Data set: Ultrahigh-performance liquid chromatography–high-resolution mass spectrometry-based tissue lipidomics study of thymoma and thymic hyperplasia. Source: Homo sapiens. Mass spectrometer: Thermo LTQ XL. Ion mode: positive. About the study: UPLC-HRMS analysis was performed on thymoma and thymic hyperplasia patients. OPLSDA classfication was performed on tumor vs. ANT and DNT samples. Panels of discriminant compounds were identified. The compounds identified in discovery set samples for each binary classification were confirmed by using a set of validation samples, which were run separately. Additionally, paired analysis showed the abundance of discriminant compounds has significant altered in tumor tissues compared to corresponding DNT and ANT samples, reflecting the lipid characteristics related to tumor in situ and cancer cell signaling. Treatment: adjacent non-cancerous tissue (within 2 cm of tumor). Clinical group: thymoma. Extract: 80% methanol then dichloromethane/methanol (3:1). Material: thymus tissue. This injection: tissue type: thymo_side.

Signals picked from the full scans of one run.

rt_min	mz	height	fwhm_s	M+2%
9.02	761.411	1.4e4	17	-
9.02	760.983	1.3e4	14	-
9.02	564.533	1.3e4	18	-
9.02	202.903	1.2e4	13	-
9.02	760.185	1.1e4	6	-
9.02	761.258	1.1e4	7	-
9.02	810.421	1.0e4	13	-
9.02	761.148	9.8e3	16	-
9.02	763.332	9.1e3	6	-
9.02	707.577	9.0e3	12	-
9.02	761.123	8.7e3	5	-
9.02	766.713	8.3e3	17	-
9.02	1142.263	7.4e3	10	-
9.02	174.466	6.8e3	13	-
9.02	817.565	6.3e3	15	-
9.04	760.704	4.3e4	15	-
9.04	811.565	3.5e4	10	-
9.04	196.760	3.4e4	5	-
9.04	760.845	2.4e4	12	-
9.04	760.811	2.2e4	9	-
9.04	198.652	1.9e4	13	-
9.04	786.562	1.8e4	6	-
9.04	760.322	1.8e4	13	-
9.04	760.904	1.7e4	18	-
9.04	196.251	1.6e4	12	-
9.04	761.230	1.6e4	6	-
9.04	760.256	1.1e4	6	-
9.04	761.384	1.0e4	12	-
9.04	760.932	9.7e3	7	-
9.04	762.113	8.3e3	8	-
9.04	762.459	7.4e3	8	-
9.05	760.695	5.7e4	13	-
9.05	811.578	5.4e4	13	-
9.05	783.567	3.5e4	16	-
9.05	202.652	2.3e4	15	-
9.05	795.569	2.3e4	11	-
9.05	811.540	1.9e4	8	-
9.05	796.583	1.7e4	12	-
9.05	760.943	1.3e4	16	-
9.05	760.288	1.3e4	9	-
9.05	809.598	9.6e3	8	-
9.05	763.267	9.3e3	15	-
9.05	196.370	7.6e3	11	-
9.07	761.653	4.4e4	18	-
9.07	760.836	1.7e4	17	-
9.07	762.521	1.5e4	7	-
9.07	198.657	1.2e4	5	-
9.07	760.955	1.1e4	8	-
9.07	198.660	1.0e4	13	-
9.07	787.527	9.7e3	10	-
9.07	759.568	8.6e3	5	-
9.07	241.508	8.0e3	6	-
9.07	810.354	6.4e3	6	-
9.08	810.551	4.3e4	12	38
9.08	706.573	2.0e4	9	-
9.08	734.607	1.9e4	7	-
9.08	810.407	1.0e4	7	-
9.08	761.268	1.0e4	13	-
9.08	760.264	9.8e3	5	-
9.08	966.021	9.0e3	6	-
9.10	794.567	4.2e4	13	-
9.10	810.533	3.3e4	13	-
9.10	784.584	1.3e4	5	-
9.10	810.782	9.9e3	14	-
9.10	811.704	8.3e3	13	-
9.10	810.360	7.5e3	6	-
9.11	810.563	7.9e4	14	-
9.11	761.556	7.5e4	5	-
9.11	810.645	5.5e4	23	-
9.11	786.641	3.0e4	9	-
9.11	760.328	1.1e4	7	-
9.11	524.454	8.1e3	4	-
9.11	926.567	7.6e3	13	-
9.11	193.359	6.8e3	11	-
9.13	797.621	3.1e4	15	-
9.13	811.662	1.3e4	5	-
9.13	760.813	1.2e4	9	-
9.13	810.745	1.1e4	11	-
9.13	813.543	8.6e3	5	-
9.13	703.574	6.6e3	18	-
9.14	832.578	3.0e4	15	-
9.14	761.528	1.4e4	7	-
9.16	703.545	1.2e4	17	-
9.16	810.497	8.8e3	11	-
9.16	151.096	7.4e3	5	-
9.16	933.621	7.3e3	13	-
9.17	798.623	7.5e3	15	-
9.19	796.619	7.1e4	14	-
9.20	702.541	3.3e4	14	-
9.20	932.618	1.1e4	12	-
9.22	609.526	9.2e3	8	-
9.22	550.626	6.6e3	19	-
9.23	782.604	2.1e4	13	-
9.23	761.549	1.6e4	3	-
9.25	662.570	6.2e4	10	9
9.25	550.553	1.1e4	9	-
9.25	636.556	7.1e3	9	-
9.25	302.305	6.6e3	14	-
9.27	760.639	9.4e3	7	-
9.27	728.558	8.9e3	14	-
9.27	141.113	8.6e3	12	-
9.27	720.553	8.2e3	15	-
9.28	116.143	2.7e4	14	-
9.28	358.367	1.4e4	12	-
9.28	104.106	1.2e4	10	-
9.28	783.608	9.8e3	10	-
9.28	221.060	7.4e3	13	-
9.28	863.631	7.0e3	14	-
9.28	324.216	6.1e3	12	-
9.30	145.169	4.4e4	12	-
9.30	117.138	3.7e4	18	-
9.30	429.403	3.7e4	10	-
9.30	436.340	2.4e4	10	-
9.30	103.122	1.8e4	13	-
9.30	125.107	1.1e4	11	-
9.30	100.111	9.4e3	14	-
9.30	212.149	8.1e3	17	-
9.30	770.568	7.9e3	12	-
9.30	530.345	6.9e3	11	-
9.31	174.160	5.1e4	16	-
9.31	708.510	2.3e4	11	-
9.31	250.956	1.4e4	15	-
9.31	906.601	1.1e4	14	-
9.31	786.782	7.5e3	6	-
9.31	583.586	7.3e3	7	-
9.31	538.528	6.4e3	10	-
9.33	786.557	6.4e4	6	-
9.33	111.091	1.0e4	23	-
9.33	136.061	7.4e3	19	-
9.35	609.601	1.5e4	7	-
9.35	862.627	1.3e4	18	-
9.35	812.586	7.1e3	9	-
9.35	812.649	6.9e3	12	-
9.36	787.417	7.4e3	4	-
9.36	785.600	6.7e3	4	-
9.38	746.568	2.0e4	17	-
9.38	970.553	9.3e3	20	-
9.38	942.557	7.8e3	8	-
9.39	789.166	1.2e4	5	-
9.39	789.023	9.7e3	19	-
9.39	786.871	6.3e3	8	-
9.41	787.347	1.1e4	17	-
9.41	786.263	9.0e3	8	-
9.42	196.762	2.7e4	6	-
9.42	786.290	1.7e4	8	-
9.42	787.891	1.3e4	8	-
9.42	787.944	1.1e4	18	-
9.42	786.082	9.9e3	10	-
9.42	788.117	8.8e3	12	-
9.42	787.074	8.6e3	7	-
9.42	788.051	8.3e3	5	-
9.42	787.103	7.2e3	11	-
9.42	945.571	6.4e3	8	-
9.42	1191.890	6.2e3	12	-
9.44	797.586	2.9e4	15	-
9.44	788.553	2.8e4	5	-
9.44	786.270	1.9e4	14	-
9.44	786.975	1.3e4	15	-
9.44	1191.387	1.3e4	8	-
9.44	787.978	1.1e4	10	-
9.44	785.832	6.5e3	7	-
9.44	196.766	6.2e3	6	-
9.45	822.081	1.5e4	11	-
9.45	787.427	1.5e4	15	-
9.45	786.014	1.0e4	17	-
9.45	788.745	8.6e3	13	-
9.45	785.843	7.2e3	5	-
9.45	1036.548	7.0e3	11	-
9.45	122.096	6.2e3	20	-
9.47	790.606	6.4e4	21	-
9.47	174.691	5.4e4	5	-
9.47	174.802	4.7e4	5	-
9.47	196.778	3.3e4	15	-
9.47	902.566	3.2e4	20	-
9.47	787.513	3.2e4	16	-
9.47	786.300	2.8e4	12	-
9.47	787.728	2.5e4	17	-
9.47	786.309	2.3e4	17	-
9.47	824.552	2.3e4	20	-
9.47	786.894	2.0e4	14	-
9.47	198.648	1.8e4	8	-
9.47	786.229	1.5e4	16	-
9.47	174.913	1.3e4	10	-
9.47	786.006	1.2e4	6	-
9.47	786.122	1.1e4	12	-
9.47	788.779	1.0e4	15	-
9.47	788.930	9.9e3	6	-
9.47	789.770	9.4e3	12	-
9.47	786.073	9.1e3	18	-
9.47	789.448	9.0e3	7	-
9.47	785.874	8.4e3	11	-
9.47	787.330	7.9e3	22	-
9.47	789.217	7.2e3	9	-
9.47	788.948	6.8e3	15	-
9.47	787.216	6.6e3	18	-
9.48	196.652	4.8e4	21	-
9.48	786.381	3.2e4	8	-
9.48	786.396	3.2e4	14	-
9.48	196.757	3.0e4	14	-
9.48	786.330	1.9e4	21	-
